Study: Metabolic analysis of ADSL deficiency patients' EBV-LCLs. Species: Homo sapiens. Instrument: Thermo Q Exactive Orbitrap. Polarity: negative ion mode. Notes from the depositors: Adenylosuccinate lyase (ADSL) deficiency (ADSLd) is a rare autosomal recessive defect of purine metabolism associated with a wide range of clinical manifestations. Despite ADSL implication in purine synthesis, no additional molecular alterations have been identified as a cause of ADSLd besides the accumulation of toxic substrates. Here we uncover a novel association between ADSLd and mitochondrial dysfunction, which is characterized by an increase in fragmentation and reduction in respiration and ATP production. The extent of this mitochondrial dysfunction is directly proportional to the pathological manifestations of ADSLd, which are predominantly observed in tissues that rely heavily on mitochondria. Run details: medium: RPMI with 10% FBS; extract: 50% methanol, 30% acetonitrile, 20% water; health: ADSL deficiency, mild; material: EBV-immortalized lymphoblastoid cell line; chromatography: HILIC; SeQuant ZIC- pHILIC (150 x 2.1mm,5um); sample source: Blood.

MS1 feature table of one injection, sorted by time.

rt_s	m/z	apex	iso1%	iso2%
99	283.119	1.4e5	-	-
99	211.061	1.4e5	-	-
99	225.077	1.4e5	-	-
99	199.007	1.4e5	-	-
99	299.114	1.3e5	-	-
99	183.066	1.3e5	-	-
99	283.155	1.3e5	-	-
99	285.098	1.3e5	-	-
99	215.129	1.3e5	-	-
99	275.114	1.3e5	-	-
99	297.135	1.2e5	-	-
99	182.046	1.2e5	-	-
99	224.093	1.2e5	-	-
99	312.146	1.1e5	-	-
99	173.082	1.1e5	-	-
99	198.077	1.1e5	-	-
99	329.125	1.0e5	-	-
99	141.056	1.0e5	-	-
99	203.056	1.0e5	-	-
99	327.109	1.0e5	-	-
99	271.083	1.0e5	-	-
99	287.150	1.0e5	-	-
99	355.141	9.7e4	-	-
99	155.035	9.1e4	-	-
99	267.124	8.9e4	-	-
99	153.056	8.8e4	-	-
99	295.119	8.6e4	-	-
99	212.093	8.2e4	-	-
99	281.103	7.7e4	-	-
99	179.071	6.7e4	-	-
99	181.062	6.7e4	-	-
99	254.104	6.3e4	-	-
100	156.067	4.8e5	-	-
100	188.093	4.4e5	-	-
100	178.051	3.7e5	-	-
100	244.119	3.7e5	-	-
100	157.051	3.2e5	-	-
100	247.082	2.9e5	-	-
100	170.082	2.8e5	-	-
100	229.072	2.5e5	-	-
100	189.077	1.9e5	-	-
100	310.130	1.8e5	-	-
100	311.114	1.7e5	-	-
100	207.087	1.5e5	-	-
100	219.088	1.3e5	-	-
100	240.088	1.3e5	-	-
100	125.061	1.3e5	-	-
100	186.077	1.3e5	-	-
100	240.124	1.2e5	-	-
100	277.108	7.7e4	-	-
100	234.098	7.6e4	-	-
100	297.098	6.6e4	-	-
100	96.960	6.4e4	-	-
101	184.061	4.0e5	-	-
101	147.030	3.9e5	-	-
101	99.926	3.6e5	-	-
101	175.061	2.4e5	-	-
101	134.895	2.0e5	-	-
101	156.943	1.8e5	-	-
101	117.929	1.6e5	-	-
101	144.916	1.4e5	-	-
101	99.009	9.6e4	-	-
101	201.088	7.8e4	-	-
101	146.046	7.1e4	-	-
101	147.066	6.8e4	-	-
102	123.056	9.8e4	-	-
102	205.072	8.9e4	-	-
102	281.099	8.4e4	-	-
102	189.040	8.3e4	-	-
102	174.077	8.3e4	-	-
102	111.009	7.7e4	-	-
102	216.088	7.2e4	-	-
102	213.053	7.0e4	-	-
102	222.915	6.3e4	-	-
102	221.067	4.8e4	-	-
102	381.232	4.8e4	-	-
102	228.205	4.6e4	-	-
104	161.046	2.3e5	-	-
104	94.993	1.3e5	-	-
104	191.083	1.1e5	-	-
104	116.960	5.9e4	-	-
105	140.072	6.0e5	9	-
105	193.072	3.0e5	-	-
105	164.035	2.6e5	-	-
105	213.150	5.9e4	-	-
105	94.978	4.5e4	-	-
106	76.970	2.4e5	-	-
106	132.868	2.0e5	-	-
106	134.865	1.3e5	-	-
106	118.051	1.2e5	-	-
106	205.832	6.3e4	-	-
106	796.563	5.0e4	-	-
107	125.900	3.1e5	-	-
107	194.869	9.3e4	-	-
107	220.083	9.0e4	-	-
107	203.834	8.1e4	-	-
107	214.833	6.0e4	-	-
107	212.835	5.7e4	-	-
107	136.040	5.1e4	-	-
109	179.056	8.1e4	-	-
109	202.072	5.1e4	-	-
110	196.867	9.2e4	-	-
110	192.034	7.9e4	-	-
110	136.863	6.6e4	-	-
110	114.936	6.0e4	-	-
110	87.020	5.3e4	-	-
111	207.139	5.1e4	-	-
112	128.072	4.6e4	-	-
114	273.135	5.4e4	-	-
115	140.919	1.7e5	-	-
115	437.240	8.2e4	-	-
115	88.004	7.6e4	-	-
115	127.015	5.9e4	-	-
115	137.001	5.6e4	-	-
115	301.129	4.8e4	-	-
115	376.252	4.6e4	-	-
116	124.040	1.1e5	-	-
116	190.072	9.4e4	-	-
116	141.924	4.4e4	-	-
117	255.124	5.9e4	-	-
117	281.003	5.4e4	-	-
119	213.964	1.1e5	-	-
119	172.024	7.1e4	-	-
120	235.121	6.9e4	-	-
120	121.066	6.3e4	-	-
121	160.061	2.1e5	-	-
121	219.142	7.9e4	-	-
121	191.108	5.8e4	-	-
122	104.987	1.1e5	-	-
122	305.176	8.5e4	-	-
122	346.995	4.9e4	-	-
122	136.048	4.9e4	-	-
124	75.062	6.2e4	-	-
124	247.082	6.0e4	-	-
124	219.161	5.9e4	-	-
124	112.999	5.7e4	-	-
124	332.004	5.7e4	-	-
125	152.035	2.5e5	-	-
125	76.988	1.1e5	-	-
125	169.066	7.8e4	-	-
125	74.025	7.1e4	-	-
128	131.013	8.4e4	-	-
128	283.119	7.4e4	-	-
128	114.936	6.5e4	-	-
128	240.059	6.4e4	-	-
128	187.007	5.3e4	-	-
129	75.002	4.5e5	-	-
129	125.900	1.8e5	-	-
129	160.949	5.8e4	-	-
129	136.040	5.7e4	-	-
130	108.022	1.1e5	-	-
130	244.171	8.2e4	-	-
130	105.038	6.4e4	-	-
130	197.118	6.0e4	-	-
130	239.112	5.7e4	-	-
131	75.015	4.0e5	-	-
131	114.936	2.2e5	-	-
131	202.109	1.7e5	-	-
131	381.204	1.6e5	-	-
131	75.000	1.2e5	-	-
131	200.174	6.0e4	-	-
131	219.209	5.5e4	-	-
133	193.087	1.1e5	-	-
133	310.878	7.0e4	-	-
133	229.108	7.0e4	-	-
133	225.113	6.1e4	-	-
134	96.985	8.3e4	-	-
134	272.922	6.7e4	-	-
134	188.035	6.3e4	-	-
135	125.900	3.0e5	-	-
135	124.002	9.1e4	-	-
135	171.012	8.8e4	-	-
135	244.906	7.9e4	-	-
135	290.988	7.8e4	-	-
135	268.925	7.1e4	-	-
135	76.988	6.4e4	-	-
135	173.118	5.8e4	-	-
136	75.002	3.4e5	-	-
136	166.957	2.4e5	-	-
136	290.030	7.7e4	-	-
136	207.830	7.6e4	-	-
136	136.863	7.3e4	-	-
136	89.043	6.8e4	-	-
136	281.003	6.5e4	-	-
136	109.996	6.4e4	-	-
136	342.135	6.4e4	-	-
136	211.061	6.3e4	-	-
136	136.040	6.2e4	-	-
136	147.066	5.8e4	-	-
137	75.015	2.8e5	-	-
137	107.934	2.6e5	-	-
137	205.832	1.9e5	-	-
137	176.039	1.5e5	-	-
137	75.026	1.5e5	-	-
137	127.897	1.5e5	-	-
137	231.087	1.5e5	-	-
137	174.955	1.1e5	-	-
137	353.049	1.0e5	-	-
137	223.798	9.8e4	-	-
137	310.994	8.0e4	-	-
137	156.943	6.6e4	-	-
137	167.035	5.8e4	-	-
139	228.932	5.3e5	-	-
139	192.067	3.4e5	9	-
139	334.897	2.8e5	-	-
139	71.011	1.9e5	-	-
139	115.001	1.9e5	-	-
139	173.957	1.8e5	-	-
139	180.813	1.6e5	-	-
139	312.915	1.4e5	-	-
139	219.107	1.2e5	-	-
139	213.964	1.1e5	-	-
139	104.987	1.0e5	-	-
139	158.082	1.0e5	-	-
139	224.763	9.4e4	-	-
139	186.114	9.4e4	-	-
139	136.048	9.1e4	-	-
139	280.983	8.6e4	-	-
139	191.083	7.8e4	-	-
139	159.030	7.6e4	-	-
139	170.090	6.9e4	-	-
139	440.862	6.6e4	-	-
139	198.865	6.3e4	-	-
139	252.884	6.2e4	-	-
139	154.051	6.1e4	-	-
140	125.900	2.6e5	-	-
140	154.947	2.3e5	-	-
140	294.904	2.2e5	-	-
140	400.868	1.9e5	-	-
140	222.765	1.3e5	-	-
140	269.213	9.4e4	-	-
140	186.974	8.9e4	-	-
140	377.983	7.9e4	-	-
140	108.046	7.5e4	-	-
140	72.009	6.6e4	-	-
140	84.991	6.3e4	-	-
141	203.834	1.6e5	-	-
141	140.978	1.2e5	-	-
141	120.046	8.9e4	-	-
141	204.913	7.7e4	-	-
143	188.939	2.5e5	-	-
143	232.925	1.2e5	-	-
143	109.041	1.1e5	-	-
144	184.968	3.0e5	-	-
144	122.968	2.5e5	-	-
144	76.970	2.3e5	-	-
144	315.058	8.1e4	-	-
144	100.004	7.2e4	-	-
144	200.174	4.8e4	-	-
145	206.950	1.5e5	-	-
145	312.012	9.7e4	-	-
145	137.061	6.9e4	-	-
145	74.956	6.5e4	-	-
146	238.979	1.2e5	-	-
146	75.027	1.0e5	-	-
146	75.018	5.2e4	-	-
148	74.991	1.8e5	-	-
148	444.199	1.2e5	-	-
148	118.005	7.7e4	-	-
148	235.954	6.9e4	-	-
148	112.999	6.6e4	-	-
148	873.671	5.8e4	-	-
149	117.929	1.0e5	-	-
149	268.740	8.4e4	-	-
149	822.581	7.0e4	-	-
149	134.895	5.6e4	-	-
149	295.228	5.5e4	-	-
150	177.092	1.5e5	-	-
150	153.092	9.6e4	-	-
150	244.986	8.5e4	-	-
150	293.140	4.8e4	-	-
151	763.563	4.3e5	-	-
151	164.083	2.9e5	-	-
151	125.900	2.7e5	-	-
151	199.007	2.5e5	-	-
151	307.167	2.1e5	-	-
151	279.233	1.8e5	-	-
151	262.145	1.6e5	-	-
151	337.907	1.6e5	-	-
151	325.156	1.1e5	-	-
151	152.986	1.0e5	-	-
151	793.546	9.1e4	-	-
151	97.041	7.2e4	-	-
151	208.098	5.7e4	-	-
153	129.019	5.9e5	-	-
153	141.067	5.5e5	-	-
153	132.929	5.1e5	-	-
153	238.109	4.9e5	-	-
153	214.833	4.2e5	-	-
153	116.935	3.9e5	-	-
153	212.835	3.8e5	-	-
153	94.038	3.4e5	-	-
153	248.080	2.8e5	-	-
153	194.869	2.6e5	-	-
153	196.867	2.2e5	-	-
153	152.072	2.0e5	-	-
153	216.830	1.8e5	-	-
153	381.204	1.8e5	-	-
153	386.183	1.6e5	-	-
153	205.867	1.6e5	-	-
153	203.869	9.5e4	-	-
153	253.145	9.0e4	-	-
153	214.071	8.5e4	-	-
153	328.156	8.3e4	-	-
153	305.176	8.3e4	-	-
153	146.926	8.3e4	-	-
153	411.090	8.1e4	-	-
153	339.905	8.0e4	-	-
153	267.160	7.0e4	-	-
153	337.166	7.0e4	-	-
153	221.801	6.9e4	-	-
153	735.531	6.8e4	-	-
153	349.166	6.5e4	-	-
153	163.040	4.6e4	-	-
154	480.310	5.5e5	-	-
154	171.066	5.1e5	-	-
154	556.327	4.7e5	-	-
154	241.073	4.2e5	-	-
154	213.078	3.9e5	-	-
154	260.129	3.8e5	-	-
154	436.284	3.8e5	-	-
154	155.071	3.6e5	-	-
154	227.093	2.8e5	-	-
154	140.072	2.4e5	-	-
154	223.109	2.2e5	-	-
154	464.315	2.0e5	-	-
154	134.061	2.0e5	-	-
154	211.061	1.9e5	-	-
154	199.098	1.9e5	-	-
154	242.176	1.8e5	-	-
154	478.295	1.8e5	-	-
154	165.056	1.8e5	-	-
154	269.103	1.7e5	-	-
154	283.119	1.7e5	-	-
154	110.025	1.6e5	-	-
154	299.150	1.6e5	-	-
154	313.130	1.5e5	-	-
154	397.199	1.4e5	-	-
154	297.135	1.4e5	-	-
154	241.108	1.4e5	-	-
154	183.066	1.4e5	-	-
154	300.120	1.4e5	-	-
154	462.300	1.4e5	-	-
154	183.077	1.3e5	-	-
154	125.061	1.3e5	-	-
154	255.088	1.3e5	-	-
154	330.172	1.2e5	-	-
154	238.122	1.2e5	-	-
154	193.051	1.2e5	-	-
154	253.108	1.2e5	-	-
154	225.077	1.2e5	-	-
154	283.155	1.2e5	-	-
154	281.140	1.2e5	-	-
154	183.103	1.1e5	-	-
154	149.061	1.1e5	-	-
154	347.150	1.1e5	-	-
154	269.140	1.1e5	-	-
154	295.119	1.0e5	-	-
154	285.135	1.0e5	-	-
154	315.145	9.7e4	-	-
154	126.056	9.5e4	-	-
154	255.124	9.3e4	-	-
154	181.087	9.1e4	-	-
154	325.166	8.8e4	-	-
154	323.151	8.8e4	-	-
154	221.082	8.6e4	-	-
154	133.066	8.3e4	-	-
154	223.098	8.2e4	-	-
154	351.145	8.2e4	-	-
154	240.088	6.4e4	-	-
154	163.076	6.2e4	-	-
154	275.129	5.9e4	-	-
154	225.114	5.5e4	-	-
154	213.150	5.2e4	-	-
155	202.109	5.0e5	-	-
155	117.056	4.9e5	-	-
155	156.067	4.7e5	-	-
155	199.061	4.6e5	-	-
155	143.035	4.3e5	-	-
155	187.061	4.2e5	-	-
155	127.040	4.2e5	-	-
155	231.087	4.0e5	-	-
155	123.057	3.9e5	-	-
155	215.093	3.8e5	-	-
155	170.082	3.6e5	-	-
155	188.093	3.6e5	-	-
155	158.082	3.5e5	-	-
155	145.051	3.5e5	-	-
155	146.908	3.3e5	-	-
155	245.103	3.3e5	-	-
155	201.077	3.2e5	-	-
155	99.009	2.9e5	-	-
155	159.066	2.8e5	-	-
155	243.088	2.7e5	-	-
155	131.035	2.7e5	-	-
155	226.109	2.6e5	-	-
155	185.046	2.6e5	-	-
155	217.072	2.5e5	-	-
155	203.056	2.5e5	-	-
155	233.103	2.2e5	-	-
